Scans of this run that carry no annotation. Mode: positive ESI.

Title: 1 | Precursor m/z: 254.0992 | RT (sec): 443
# mz | rel_int
213.0365 | 100
131.0860 | 70
173.1331 | 58
87.0443 | 48
185.1342 | 39
143.0841 | 36
91.0542 | 25
174.1400 | 23
172.0974 | 21
184.0355 | 20
141.0676 | 17
157.1028 | 16
174.0940 | 16
214.0429 | 16
101.0637 | 15
105.0700 | 13
97.0641 | 13
186.1328 | 12
95.0845 | 12
159.1146 | 12
176.1045 | 10
169.0180 | 10
165.0890 | 10
146.0667 | 10
147.0823 | 10
183.0648 | 10
129.0669 | 10
119.0871 | 10
137.0967 | 10
147.1161 | 9
102.0801 | 9
166.9903 | 9
240.9238 | 9
215.0336 | 9
184.9252 | 9
185.0415 | 9

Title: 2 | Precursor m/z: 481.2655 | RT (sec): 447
# mz | rel_int
481.2611 | 100
172.0964 | 13
129.0691 | 7
222.0941 | 6
283.1449 | 6
137.0616 | 6
319.1383 | 6
479.2538 | 6
252.1353 | 5
180.0676 | 5
297.1208 | 5
315.7101 | 5
185.0794 | 5
194.1056 | 5
101.0624 | 5
185.0037 | 5
139.0961 | 5
435.9799 | 5
157.0951 | 5
464.3905 | 5
213.1304 | 5
338.9937 | 5
473.7932 | 5
328.9352 | 5
368.1690 | 5
130.0896 | 5
163.1519 | 4
186.1139 | 4
303.9057 | 4
420.2404 | 4
280.8450 | 4
309.2878 | 4
212.1535 | 4
148.9809 | 4
173.1049 | 4
317.2094 | 4

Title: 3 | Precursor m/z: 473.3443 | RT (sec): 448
# mz | rel_int
473.3419 | 100
225.0708 | 11
337.1627 | 5
249.1037 | 5
149.0610 | 4
467.1019 | 4
237.1530 | 4
247.1749 | 4
232.2653 | 4
248.1165 | 4
198.0750 | 4
365.2035 | 4
409.2821 | 4
172.0950 | 4
294.2531 | 4
77.9177 | 4
373.2705 | 4
438.2035 | 4
448.3018 | 4
162.1050 | 4
226.0785 | 4
247.0593 | 4
227.0679 | 4
266.8950 | 4
109.0996 | 3
174.0924 | 3
204.0134 | 3
196.9826 | 3
309.1539 | 3
184.8905 | 3
220.0430 | 3
243.1102 | 3
359.2186 | 3
408.3215 | 3
120.1133 | 3
217.0808 | 3

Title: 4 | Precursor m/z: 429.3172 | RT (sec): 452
# mz | rel_int
429.3165 | 100
311.2920 | 22
371.1869 | 15
165.9159 | 12
167.0701 | 12
301.2192 | 11
113.1331 | 10
275.0424 | 10
106.8708 | 10
89.0618 | 10
188.9942 | 10
185.0146 | 10
332.1410 | 9
281.9622 | 9
358.2887 | 9
153.0604 | 9
356.3311 | 9
158.9794 | 9
182.9412 | 9
262.1909 | 9
355.2250 | 9
183.0246 | 8
312.2957 | 8
177.0556 | 8
221.1354 | 8
95.0865 | 8
201.1192 | 8
311.1803 | 8
240.0885 | 8
375.1817 | 8
405.1985 | 8
311.9459 | 7
384.1754 | 7
177.0900 | 7
185.8971 | 7
231.0944 | 7

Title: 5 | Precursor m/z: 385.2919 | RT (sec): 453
# mz | rel_int
385.2903 | 100
327.2289 | 7
222.2542 | 6
95.0885 | 6
139.0071 | 6
192.8781 | 6
174.1502 | 6
343.2197 | 5
88.0517 | 5
117.0677 | 5
181.0240 | 5
320.0732 | 5
314.1970 | 5
339.0599 | 5
131.0869 | 5
185.1391 | 5
190.9999 | 5
213.0870 | 5
283.2188 | 5
361.9743 | 5
137.1385 | 5
177.0477 | 5
260.2505 | 5
348.2908 | 5
206.9255 | 5
240.0178 | 5
363.2007 | 5
147.1181 | 5
153.1318 | 5
265.3192 | 5
291.1653 | 5
345.1927 | 5
166.1695 | 5
329.1375 | 5
383.1398 | 5
161.1397 | 5

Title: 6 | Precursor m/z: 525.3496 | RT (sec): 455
# mz | rel_int
525.3488 | 100
313.1971 | 6
387.1851 | 5
254.0976 | 5
389.2518 | 5
505.3387 | 5
172.0958 | 5
390.2550 | 5
297.2400 | 4
367.0558 | 4
283.0112 | 4
199.1058 | 4
468.3056 | 4
454.7007 | 4
164.9179 | 4
312.1971 | 4
320.1726 | 3
135.1184 | 3
221.9431 | 3
256.0378 | 3
311.7668 | 3
212.0841 | 3
293.2072 | 3
519.2670 | 3
197.1361 | 3
243.0328 | 3
257.1108 | 3
162.0594 | 3
173.0972 | 3
285.9617 | 3
325.2181 | 3
355.0676 | 3
252.1499 | 3
314.2356 | 3
401.0956 | 3
107.9627 | 3

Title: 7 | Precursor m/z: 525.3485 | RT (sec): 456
# mz | rel_int
525.3495 | 100
301.1436 | 9
172.0951 | 9
117.0913 | 5
389.2507 | 5
327.1964 | 5
155.0861 | 4
135.1253 | 4
242.9429 | 4
110.8507 | 4
314.1842 | 4
331.2109 | 4
186.1113 | 4
81.0723 | 4
147.1186 | 4
423.0693 | 4
321.2405 | 4
146.9233 | 4
377.1633 | 4
246.1322 | 4
498.4886 | 4
174.0976 | 3
189.0515 | 3
140.0896 | 3
254.0442 | 3
401.1831 | 3
130.0964 | 3
227.8723 | 3
429.9290 | 3
133.1042 | 3
268.1142 | 3
492.8239 | 3
164.9188 | 3
383.2719 | 3
465.8569 | 3
217.1159 | 3

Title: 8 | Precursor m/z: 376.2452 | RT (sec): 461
# mz | rel_int
376.2421 | 100
204.1026 | 23
143.0829 | 22
136.1105 | 18
374.2042 | 17
343.2157 | 16
264.1179 | 16
199.1124 | 15
157.1057 | 15
316.2252 | 14
182.1169 | 13
85.0760 | 13
118.0676 | 12
134.0967 | 12
164.1109 | 12
172.0956 | 12
213.0897 | 12
336.0357 | 12
133.9655 | 11
192.0616 | 11
270.1359 | 11
165.1000 | 11
313.1757 | 11
355.2098 | 11
363.7385 | 11
173.1363 | 11
128.9517 | 10
205.0993 | 10
205.0196 | 10
289.2145 | 10
336.2033 | 10
153.0357 | 10
200.1187 | 10
308.2144 | 10
357.1155 | 10
309.0315 | 10

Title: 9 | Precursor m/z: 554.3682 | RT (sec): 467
# mz | rel_int
554.3709 | 100
308.1451 | 10
172.0976 | 9
234.1462 | 9
190.1573 | 7
327.2221 | 6
184.8983 | 6
357.2332 | 6
290.1384 | 5
216.1376 | 5
262.1434 | 5
389.2443 | 5
185.0902 | 5
236.1652 | 5
232.1380 | 5
244.1349 | 5
200.1433 | 5
505.3294 | 5
428.6932 | 4
529.3649 | 4
301.1487 | 4
244.8707 | 4
115.0738 | 4
498.2665 | 4
221.1146 | 4
235.1582 | 4
115.9650 | 4
196.0490 | 4
241.0782 | 4
417.0680 | 4
211.1385 | 4
331.2059 | 4
236.9754 | 4
342.0898 | 4
254.0980 | 4
261.1361 | 4

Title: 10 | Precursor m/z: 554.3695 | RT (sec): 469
# mz | rel_int
554.3702 | 100
389.2546 | 6
117.0907 | 4
242.8499 | 4
235.1277 | 3
189.1225 | 3
469.3293 | 3
254.0916 | 3
163.1138 | 2
447.2997 | 2
178.9996 | 2
160.0765 | 2
507.3370 | 2
184.8983 | 2
242.2400 | 2
197.1131 | 2
261.2710 | 2
311.1913 | 2
229.1613 | 2
362.2653 | 2
520.0825 | 2
158.0933 | 2
185.0524 | 2
262.1458 | 2
149.0634 | 2
204.9914 | 2
215.0966 | 2
245.0076 | 2
372.2533 | 2
119.0850 | 2
217.0338 | 2
220.9166 | 2
225.1558 | 2
305.2135 | 2
174.1422 | 2
288.1256 | 2

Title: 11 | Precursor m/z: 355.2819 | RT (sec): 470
# mz | rel_int
355.2810 | 100
123.1208 | 11
131.0845 | 11
101.9958 | 11
186.2224 | 10
183.1052 | 10
298.1942 | 10
285.1654 | 10
107.0887 | 9
207.1541 | 9
233.1871 | 9
326.2189 | 9
240.0761 | 9
165.0949 | 9
95.0865 | 9
282.1056 | 9
259.1611 | 8
96.0874 | 8
271.1791 | 8
290.0772 | 8
187.0724 | 8
229.1523 | 8
307.1753 | 7
186.8740 | 7
187.2247 | 7
255.0526 | 7
307.2728 | 7
325.1392 | 7
353.2129 | 7
109.1005 | 7
231.2121 | 7
236.0644 | 7
330.7403 | 7
248.0412 | 7
117.0503 | 7
165.1128 | 7

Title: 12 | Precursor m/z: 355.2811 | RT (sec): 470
# mz | rel_int
355.2804 | 100
137.1408 | 14
99.0610 | 12
198.0442 | 10
158.9217 | 9
272.9398 | 9
105.0742 | 9
143.0840 | 9
185.0524 | 8
209.0123 | 8
203.1880 | 8
141.0983 | 8
326.9231 | 8
183.1160 | 8
222.9600 | 7
240.1101 | 7
244.0555 | 7
233.0776 | 7
130.0664 | 7
131.0026 | 7
93.0717 | 7
229.1644 | 6
315.1100 | 6
175.0142 | 6
215.1783 | 6
261.0366 | 6
276.0950 | 6
297.0078 | 6
148.0846 | 6
183.0703 | 6
189.0788 | 6
215.8816 | 6
242.1411 | 6
353.2906 | 6
147.9516 | 6
353.2421 | 6

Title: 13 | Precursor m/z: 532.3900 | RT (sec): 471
# mz | rel_int
532.3853 | 100
175.1325 | 89
87.0479 | 73
158.0784 | 52
108.0867 | 39
483.1154 | 36
157.1176 | 33
177.1270 | 31
332.1482 | 31
233.1722 | 31
101.0964 | 29
172.0980 | 29
226.1054 | 29
263.1283 | 29
117.0568 | 29
186.1203 | 29
275.1248 | 28
367.2653 | 28
335.1982 | 27
371.2517 | 27
293.2060 | 27
117.0901 | 27
231.1306 | 27
235.1308 | 27
316.1589 | 27
322.1655 | 27
361.2408 | 27
431.2819 | 26
350.1777 | 26
352.0625 | 26
409.1936 | 26
154.9623 | 25
275.1808 | 25
91.0538 | 25
311.9423 | 25
329.2411 | 25

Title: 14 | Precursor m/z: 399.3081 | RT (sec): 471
# mz | rel_int
399.3075 | 100
175.0142 | 11
117.9835 | 9
117.9604 | 9
98.9869 | 9
120.0897 | 9
187.9680 | 9
311.3019 | 8
283.2688 | 8
191.9735 | 8
212.0899 | 8
380.3062 | 8
105.0742 | 7
218.1100 | 7
283.2052 | 7
373.9698 | 7
136.1207 | 7
169.1577 | 7
187.1540 | 7
197.1054 | 7
247.9286 | 7
328.9750 | 7
397.2518 | 7
172.9847 | 6
231.0792 | 6
329.1589 | 6
341.0355 | 6
303.0643 | 6
340.2577 | 6
391.9835 | 6
286.9339 | 6
292.9656 | 6
397.2258 | 6
208.9606 | 6
131.0140 | 6
213.0318 | 6

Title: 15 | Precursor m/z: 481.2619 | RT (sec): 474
# mz | rel_int
481.2635 | 100
172.1011 | 11
173.1113 | 8
479.2489 | 8
272.1523 | 7
351.0861 | 7
352.1409 | 7
105.0131 | 7
218.1482 | 6
382.7546 | 6
321.2299 | 6
383.0775 | 6
189.0242 | 6
287.2001 | 6
157.0977 | 6
187.0725 | 6
167.0290 | 6
163.1113 | 6
217.0867 | 6
219.1005 | 6
421.3539 | 6
212.0871 | 5
363.1855 | 5
158.0859 | 5
181.9532 | 5
335.1762 | 5
344.1114 | 5
133.0859 | 5
174.1003 | 5
124.0756 | 5
147.0029 | 5
184.8876 | 5
201.1221 | 5
219.1623 | 5
259.1613 | 5
354.2067 | 5

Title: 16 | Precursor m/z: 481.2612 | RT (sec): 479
# mz | rel_int
481.2610 | 100
479.2393 | 11
189.0352 | 9
255.0991 | 7
184.8876 | 7
407.2581 | 7
172.0944 | 7
193.0438 | 6
250.1686 | 6
158.0810 | 6
207.1115 | 6
87.0437 | 6
219.0329 | 6
249.1071 | 6
168.9562 | 6
479.5135 | 6
341.2009 | 6
144.8179 | 6
168.1201 | 6
219.1695 | 6
221.1621 | 6
157.9810 | 6
165.0874 | 6
403.1806 | 6
277.2061 | 5
311.1531 | 5
125.0718 | 5
183.0193 | 5
421.1746 | 5
217.1747 | 5
283.9150 | 5
299.8376 | 5
313.2183 | 5
410.9973 | 5
179.1008 | 5
187.1243 | 5

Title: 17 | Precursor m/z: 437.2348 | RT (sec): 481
# mz | rel_int
437.2359 | 100
158.0936 | 12
383.8603 | 9
323.0570 | 8
176.8812 | 8
212.0526 | 8
397.1447 | 8
365.4471 | 7
121.0870 | 7
111.1189 | 7
167.0626 | 7
278.1868 | 7
112.0007 | 7
214.0305 | 7
212.9769 | 6
241.9219 | 6
374.9627 | 6
184.8888 | 6
93.0738 | 6
231.8356 | 6
155.0392 | 6
239.8086 | 6
251.1664 | 6
256.0891 | 6
391.3188 | 6
213.0292 | 6
268.0364 | 6
343.2567 | 6
421.8360 | 6
235.1647 | 6
258.0683 | 6
321.2445 | 6
435.2794 | 6
126.9641 | 6
133.0818 | 6
284.0325 | 6

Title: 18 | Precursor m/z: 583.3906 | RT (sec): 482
# mz | rel_int
583.3942 | 100
558.0234 | 5
567.3041 | 5
268.8245 | 4
170.0769 | 4
305.2564 | 4
580.3572 | 3
313.2008 | 3
135.0054 | 3
348.9146 | 3
389.2493 | 3
505.3217 | 3
172.1026 | 3
330.1446 | 3
288.1815 | 3
345.2077 | 3
329.1990 | 3
394.1910 | 3
233.1143 | 3
427.1601 | 3
447.2969 | 3
115.0761 | 3
379.2188 | 3
576.4439 | 3
563.4648 | 3
73.9274 | 3
107.9670 | 3
175.1354 | 3
117.0914 | 3
177.1113 | 3
186.1087 | 3
222.1151 | 3
355.2260 | 3
581.3941 | 3
151.1190 | 2
282.8778 | 2

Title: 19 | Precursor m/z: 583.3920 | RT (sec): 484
# mz | rel_int
583.3915 | 100
563.3746 | 4
389.2499 | 3
580.3622 | 3
372.2282 | 3
184.8878 | 3
133.0869 | 2
172.0952 | 2
89.0619 | 2
443.1570 | 2
263.1673 | 2
447.2843 | 2
386.2004 | 2
390.2501 | 2
475.6518 | 2
269.0005 | 2
336.1830 | 2
508.4845 | 2
289.1608 | 2
305.2542 | 2
505.3397 | 2
187.1542 | 2
314.7223 | 2
332.0941 | 2
207.0686 | 2
215.1348 | 2
329.2350 | 2
552.3232 | 2
226.9493 | 2
257.1206 | 2
494.3480 | 2
525.2903 | 2
107.0847 | 2
317.2417 | 2
223.0670 | 2
371.2352 | 2

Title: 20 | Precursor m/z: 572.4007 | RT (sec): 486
# mz | rel_int
389.2497 | 100
447.2900 | 98
569.3173 | 61
505.3321 | 49
313.1995 | 48
117.0906 | 44
506.3384 | 41
331.2065 | 40
503.3186 | 37
570.3140 | 34
563.3766 | 30
175.1407 | 27
564.3830 | 24
448.2919 | 22
429.2805 | 20
561.3563 | 19
115.0739 | 18
390.2530 | 17
387.2338 | 17
313.8483 | 15
371.2379 | 15
108.0850 | 14
398.2385 | 14
255.1590 | 14
233.1743 | 14
487.3330 | 14
332.2119 | 13
97.0673 | 13
565.3781 | 13
303.0056 | 12
512.3546 | 12
103.0364 | 12
273.1625 | 12
182.8956 | 11
309.2255 | 11
470.4764 | 11

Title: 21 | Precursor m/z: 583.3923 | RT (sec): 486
# mz | rel_int
583.3925 | 100
581.3313 | 4
211.0950 | 4
389.2473 | 3
313.1999 | 2
184.8895 | 2
89.0595 | 2
99.0463 | 2
379.2069 | 2
317.1495 | 2
101.1105 | 2
101.0605 | 2
329.6534 | 2
278.8633 | 2
390.2491 | 2
177.1826 | 2
532.6425 | 2
254.0945 | 2
567.3014 | 2
269.8781 | 2
172.1009 | 2
351.2426 | 2
457.7665 | 2
488.8387 | 2
287.2036 | 1
418.0839 | 1
162.9134 | 1
240.0887 | 1
579.0093 | 1
229.0833 | 1

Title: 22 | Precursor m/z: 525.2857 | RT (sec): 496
# mz | rel_int
525.2847 | 100
184.8907 | 14
172.0954 | 11
523.3181 | 10
283.2659 | 9
186.1142 | 8
184.0509 | 7
167.0831 | 6
213.0843 | 6
216.9113 | 6
466.0421 | 6
185.8919 | 6
389.2733 | 6
151.1581 | 6
321.0166 | 5
226.9524 | 5
352.2047 | 5
523.2590 | 5
137.0921 | 5
522.5873 | 5
193.0522 | 5
247.0815 | 5
523.1543 | 5
282.1248 | 5
443.3247 | 5
137.0363 | 5
173.1041 | 5
289.1373 | 5
411.1951 | 5
467.2752 | 5
207.1030 | 5
301.1679 | 5
317.2489 | 5
366.1734 | 5
161.0566 | 4
162.9085 | 4

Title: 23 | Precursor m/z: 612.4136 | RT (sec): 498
# mz | rel_int
612.4142 | 100
331.2053 | 5
340.2095 | 4
506.3329 | 4
574.1318 | 3
389.2504 | 3
236.2115 | 3
109.0957 | 3
447.2979 | 3
171.1051 | 3
157.0855 | 3
152.0594 | 3
468.3150 | 3
512.8061 | 3
177.0162 | 3
267.0838 | 3
147.0778 | 3
213.1134 | 3
469.2662 | 3
610.5966 | 3
228.0888 | 3
343.2158 | 3
479.9059 | 3
157.1229 | 3
339.1115 | 3
389.8658 | 3
496.2462 | 3
504.2891 | 3
288.1040 | 3
183.0975 | 2
303.1444 | 2
560.0118 | 2
155.0319 | 2
172.0920 | 2
217.9166 | 2
252.1220 | 2

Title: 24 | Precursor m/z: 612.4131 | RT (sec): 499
# mz | rel_int
612.4135 | 100
447.2898 | 3
389.2492 | 2
424.7318 | 2
563.3645 | 2
387.2328 | 2
344.9384 | 2
101.0706 | 2
130.0627 | 2
371.2233 | 2
309.8610 | 2
327.2337 | 2
162.9999 | 2
113.0952 | 2
472.2682 | 2
244.1564 | 2
175.1391 | 2
249.0446 | 2
266.0713 | 2
321.2448 | 2
136.0816 | 2
311.1126 | 2
498.1168 | 2
200.9477 | 2
246.0984 | 2
565.3875 | 2
609.3596 | 2
451.9127 | 1
505.3346 | 1
509.8666 | 1
379.3329 | 1
265.1351 | 1
275.0957 | 1
223.1029 | 1
436.7699 | 1
118.0938 | 1

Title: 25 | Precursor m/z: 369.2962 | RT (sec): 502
# mz | rel_int
369.2941 | 100
121.1067 | 14
135.1186 | 13
251.1066 | 12
148.1283 | 12
116.0719 | 11
158.0961 | 10
175.1486 | 10
183.1539 | 10
116.0548 | 10
131.0847 | 10
180.9198 | 10
97.1123 | 10
159.1150 | 10
268.2708 | 10
123.1122 | 10
130.9983 | 10
156.8862 | 9
315.2657 | 9
105.0743 | 9
219.2096 | 9
304.6760 | 9
238.1799 | 9
145.0981 | 8
175.1144 | 8
189.1666 | 8
367.2582 | 8
166.1722 | 8
129.0715 | 8
269.1375 | 8
236.2756 | 8
354.7797 | 8
161.1297 | 7
145.0197 | 7
213.0466 | 7
227.0632 | 7

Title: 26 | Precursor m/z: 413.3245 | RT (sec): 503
# mz | rel_int
413.3226 | 100
172.0592 | 19
184.8887 | 10
105.0703 | 10
411.4724 | 9
369.2469 | 9
306.1281 | 8
159.1250 | 7
345.3112 | 7
164.9547 | 7
285.7974 | 7
329.1666 | 7
300.8092 | 7
102.0562 | 7
162.0824 | 7
162.9125 | 7
156.0234 | 6
193.2373 | 6
248.9159 | 6
343.9200 | 6
135.0770 | 6
240.0858 | 6
101.0626 | 6
307.8137 | 6
354.3081 | 6
371.0316 | 6
66.9152 | 6
173.0686 | 6
93.0661 | 6
238.0542 | 6
366.1657 | 6
119.0846 | 6
159.0022 | 6
159.0799 | 6
214.1738 | 6
410.2270 | 6

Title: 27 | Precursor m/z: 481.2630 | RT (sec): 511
# mz | rel_int
481.2642 | 100
236.1277 | 18
208.1323 | 10
254.1373 | 8
190.1239 | 8
162.1250 | 7
164.1135 | 7
479.3333 | 7
153.0706 | 6
161.2006 | 6
180.1391 | 6
98.0618 | 6
163.1149 | 6
207.1547 | 6
145.1002 | 6
256.0735 | 6
179.1091 | 5
236.1689 | 5
124.1123 | 5
187.1246 | 5
254.0956 | 5
234.1118 | 5
147.1334 | 5
224.0661 | 5
363.9898 | 5
85.0304 | 5
317.0546 | 5
107.0447 | 4
291.3015 | 4
394.2231 | 4
159.9713 | 4
172.0922 | 4
227.1413 | 4
240.0937 | 4
282.8013 | 4
436.4877 | 4

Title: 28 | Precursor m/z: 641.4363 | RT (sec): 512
# mz | rel_int
641.4333 | 100
389.2569 | 3
184.8880 | 3
504.3253 | 3
343.2205 | 3
346.7889 | 3
621.4197 | 3
633.4401 | 3
119.0962 | 2
423.0460 | 2
587.3729 | 2
181.0084 | 2
147.0298 | 2
163.9074 | 2
404.4158 | 2
609.0588 | 2
639.3986 | 2
172.1209 | 2
244.1752 | 2
323.1254 | 2
399.1325 | 2
447.2932 | 2
507.3611 | 2
334.8099 | 2
360.3282 | 2
313.1889 | 2
340.8713 | 2
118.0983 | 2
173.1291 | 2
391.2963 | 2
638.6097 | 2
203.0641 | 2
261.9374 | 2
325.2190 | 2
390.2531 | 2
347.2796 | 2

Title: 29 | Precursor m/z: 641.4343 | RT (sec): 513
# mz | rel_int
641.4360 | 100
389.2509 | 3
313.1983 | 3
371.2427 | 3
448.2833 | 2
447.2997 | 2
506.3248 | 2
621.4142 | 2
184.8880 | 2
504.3253 | 2
544.9120 | 2
565.6904 | 2
331.2045 | 2
115.0891 | 2
302.1557 | 2
505.3319 | 2
255.1601 | 2
636.1506 | 2
158.0811 | 1
235.1559 | 1
638.8759 | 1
317.0122 | 1
390.2450 | 1
117.0916 | 1
441.2684 | 1
115.0741 | 1
563.3734 | 1
565.0665 | 1
639.4027 | 1
231.1645 | 1
342.7639 | 1
561.3617 | 1
99.0802 | 1
505.1425 | 1
417.2195 | 1

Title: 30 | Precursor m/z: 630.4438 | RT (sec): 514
# mz | rel_int
389.2496 | 100
447.2914 | 93
505.3380 | 77
117.0914 | 43
563.3710 | 42
331.2072 | 39
506.3351 | 38
621.4240 | 35
175.1313 | 32
448.2946 | 30
157.1202 | 25
313.2022 | 25
371.2416 | 25
561.3510 | 25
445.2834 | 24
429.2849 | 23
115.0764 | 23
622.4228 | 20
184.8934 | 19
487.3179 | 18
619.4014 | 17
503.3177 | 16
505.0219 | 16
562.3762 | 16
158.1220 | 16
312.1082 | 16
564.3667 | 15
123.1190 | 15
101.0987 | 15
390.2589 | 15
411.2614 | 15
623.4335 | 15
135.1049 | 14
505.5000 | 14
255.2535 | 14
270.0910 | 14

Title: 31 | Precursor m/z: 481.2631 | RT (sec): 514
# mz | rel_int
481.2603 | 100
236.1264 | 18
172.0968 | 16
343.2221 | 11
149.0954 | 7
49.0376 | 7
158.8370 | 7
133.0243 | 7
165.0418 | 6
191.1404 | 6
351.1949 | 6
272.1674 | 6
479.3143 | 6
163.1152 | 6
111.1232 | 6
449.0777 | 6
277.1802 | 6
285.8314 | 6
341.2640 | 6
143.0844 | 5
176.1420 | 5
363.2356 | 5
116.0528 | 5
286.9819 | 5
345.7514 | 5
190.1414 | 5
254.1407 | 5
401.2240 | 5
449.1072 | 5
312.2136 | 5
240.0823 | 5
254.0978 | 5
382.9578 | 5
417.3210 | 5
208.1302 | 5
216.1101 | 5

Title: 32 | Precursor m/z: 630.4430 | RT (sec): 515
# mz | rel_int
447.2901 | 100
389.2513 | 90
505.3325 | 77
563.3774 | 54
117.0920 | 52
621.4152 | 50
313.1967 | 44
157.1221 | 34
331.2122 | 33
445.2826 | 33
503.3195 | 32
506.3334 | 29
390.2518 | 26
487.3208 | 26
448.3056 | 23
619.3970 | 22
233.1722 | 22
175.1311 | 19
563.4409 | 19
371.2421 | 19
273.1685 | 18
429.2861 | 18
146.9165 | 18
391.2632 | 17
449.2951 | 15
137.1040 | 14
140.9501 | 14
101.0992 | 14
177.1382 | 13
266.2533 | 13
125.9094 | 13
137.1320 | 13
175.0359 | 13
252.8771 | 13
255.1537 | 13
289.1548 | 13

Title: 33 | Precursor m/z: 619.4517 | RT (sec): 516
# mz | rel_int
540.0066 | 100
477.9897 | 39
455.9883 | 26
413.9787 | 23
393.9716 | 22
475.9973 | 22
558.0168 | 21
415.9743 | 14
331.9548 | 11
329.9570 | 11
353.9557 | 11
541.0117 | 10
125.9922 | 9
373.9663 | 8
351.9612 | 8
559.0229 | 8
269.9316 | 8
349.9641 | 8
457.9793 | 7
289.9445 | 7
247.9339 | 7
274.9317 | 6
352.9534 | 6
311.9473 | 6
204.9728 | 5
308.9353 | 5
108.0862 | 5
493.9973 | 5
87.0458 | 5
372.9455 | 5
520.0148 | 5
227.9309 | 5
416.9678 | 5
309.9545 | 5
354.9401 | 5
617.4576 | 4

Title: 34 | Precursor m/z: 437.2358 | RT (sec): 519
# mz | rel_int
437.2370 | 100
435.3117 | 12
217.0375 | 9
233.1180 | 9
435.2299 | 8
435.2624 | 7
184.8874 | 7
321.1488 | 7
331.1749 | 7
116.9887 | 7
167.0962 | 7
111.0457 | 7
106.0671 | 7
390.7774 | 7
421.8244 | 7
125.0587 | 6
371.2427 | 6
174.9963 | 6
301.2185 | 6
326.2128 | 6
333.1788 | 6
105.0724 | 6
185.0125 | 6
307.2216 | 6
389.3000 | 6
147.0129 | 6
195.0767 | 6
231.0588 | 6
348.7889 | 6
378.1959 | 6
151.9635 | 6
140.0697 | 6
368.3262 | 6
151.1192 | 5
299.1158 | 5
307.1171 | 5

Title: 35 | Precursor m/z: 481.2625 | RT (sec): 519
# mz | rel_int
481.2631 | 100
184.8843 | 10
434.3310 | 8
110.9243 | 7
479.3722 | 7
479.2438 | 7
433.3434 | 7
414.2886 | 6
371.2236 | 6
164.9039 | 6
434.1446 | 6
147.1142 | 6
254.0659 | 6
366.2804 | 5
135.0460 | 5
265.1159 | 5
268.1247 | 5
435.2747 | 5
162.0953 | 5
375.3368 | 5
433.2918 | 5
172.1653 | 5
170.9702 | 5
194.0287 | 5
254.1022 | 5
138.0926 | 5
172.0992 | 5
419.3051 | 5
204.0708 | 5
264.0359 | 5
345.3006 | 5
221.1212 | 4
223.1566 | 4
224.0275 | 4
422.2205 | 4
479.2961 | 4

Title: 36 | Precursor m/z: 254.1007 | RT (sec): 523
# mz | rel_int
87.0443 | 100
172.0991 | 54
88.0502 | 29
173.0958 | 21
112.0744 | 18
136.0656 | 13
118.1264 | 12
102.0630 | 11
119.0941 | 10
101.0609 | 10
107.1015 | 9
154.0659 | 9
161.1352 | 9
252.2077 | 9
171.0873 | 9
135.0935 | 8
81.0726 | 8
100.0800 | 8
251.9962 | 8
192.0734 | 8
196.0526 | 8
64.0204 | 8
109.1042 | 7
213.1428 | 7
220.8791 | 7
235.1195 | 7
187.1248 | 7
252.2298 | 7
148.0851 | 7
135.1189 | 7
215.0334 | 7
115.9673 | 6
175.9628 | 6
98.9754 | 6
130.0858 | 6
228.8915 | 6

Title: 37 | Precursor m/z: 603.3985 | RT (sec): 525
# mz | rel_int
603.3988 | 100
361.2085 | 26
325.2121 | 21
544.3807 | 19
543.3747 | 16
491.2773 | 15
172.1018 | 14
327.2229 | 13
381.2701 | 13
362.2050 | 13
277.1548 | 12
223.1486 | 12
521.4025 | 11
323.0436 | 11
409.2760 | 10
269.1529 | 10
274.1645 | 9
284.8244 | 9
100.0840 | 9
333.1425 | 9
488.1155 | 9
169.9608 | 9
431.2638 | 8
387.2607 | 8
437.1969 | 8
132.0861 | 8
291.1460 | 8
345.1755 | 8
255.1014 | 8
421.2290 | 8
530.2339 | 8
230.2620 | 8
410.2817 | 8
216.0987 | 7
406.0529 | 7
145.0673 | 7

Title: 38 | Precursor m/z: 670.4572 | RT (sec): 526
# mz | rel_int
670.4579 | 100
343.2008 | 10
361.2117 | 8
332.1819 | 6
315.2102 | 5
299.2101 | 5
447.2924 | 5
390.2555 | 5
668.4443 | 4
667.4158 | 4
505.3289 | 4
388.2475 | 3
421.2549 | 3
607.4368 | 3
172.0951 | 3
506.3314 | 3
567.3046 | 3
364.2295 | 3
157.1112 | 3
417.3095 | 3
144.0826 | 3
185.9087 | 3
233.1713 | 3
224.1111 | 3
474.1892 | 3
230.9292 | 3
552.2504 | 3
175.1370 | 3
379.2370 | 3
549.2787 | 3
624.0515 | 3
668.4045 | 3
93.0683 | 3
429.2634 | 3
233.1314 | 3
370.1946 | 3

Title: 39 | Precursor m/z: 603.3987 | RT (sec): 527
# mz | rel_int
603.3993 | 100
325.2123 | 20
387.2633 | 19
521.3929 | 17
409.2717 | 17
543.3877 | 16
223.1464 | 13
269.1535 | 12
601.4852 | 11
492.2736 | 10
264.1591 | 10
544.3804 | 10
431.2444 | 9
417.1958 | 9
177.1330 | 9
228.1381 | 9
462.3035 | 9
437.2416 | 8
201.1482 | 8
274.9974 | 8
354.2680 | 8
558.6922 | 8
144.9237 | 8
181.0487 | 8
327.2306 | 8
381.2746 | 8
175.0755 | 7
266.1126 | 7
491.2714 | 7
274.1462 | 7
479.7286 | 7
155.1065 | 7
184.8917 | 7
392.3159 | 7
90.9765 | 7
519.3589 | 7

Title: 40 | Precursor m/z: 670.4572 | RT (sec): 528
# mz | rel_int
670.4580 | 100
283.2625 | 3
390.2591 | 3
291.2242 | 2
311.2866 | 2
607.4299 | 2
172.0665 | 2
667.3976 | 2
563.3789 | 2
421.2572 | 2
447.2904 | 2
505.3310 | 2
437.1952 | 2
481.1797 | 2
343.2072 | 2
157.1084 | 2
197.1565 | 2
344.2150 | 2
115.0917 | 2
292.2289 | 2
314.1948 | 2
166.0472 | 2
365.1748 | 2
494.8273 | 2
315.2144 | 2
267.1724 | 2
107.9697 | 2
177.0220 | 2
186.1230 | 2
262.8072 | 2
488.2563 | 2
261.1728 | 1
379.2350 | 1
280.1573 | 1
323.2046 | 1
172.0978 | 1

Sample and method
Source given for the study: environmental samples
Mass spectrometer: maXis
Study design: Bacteria isolated from several cave sites were profiled by untargeted LC-MS/MS metabolomics. Samples were run on multi-well plates together with blank and wash runs.
Preparation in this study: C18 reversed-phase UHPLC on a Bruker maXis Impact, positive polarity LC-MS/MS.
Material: bacterial isolate
Setting: cave
Data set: Cave Bacteria Metabolic Profiling
MassIVE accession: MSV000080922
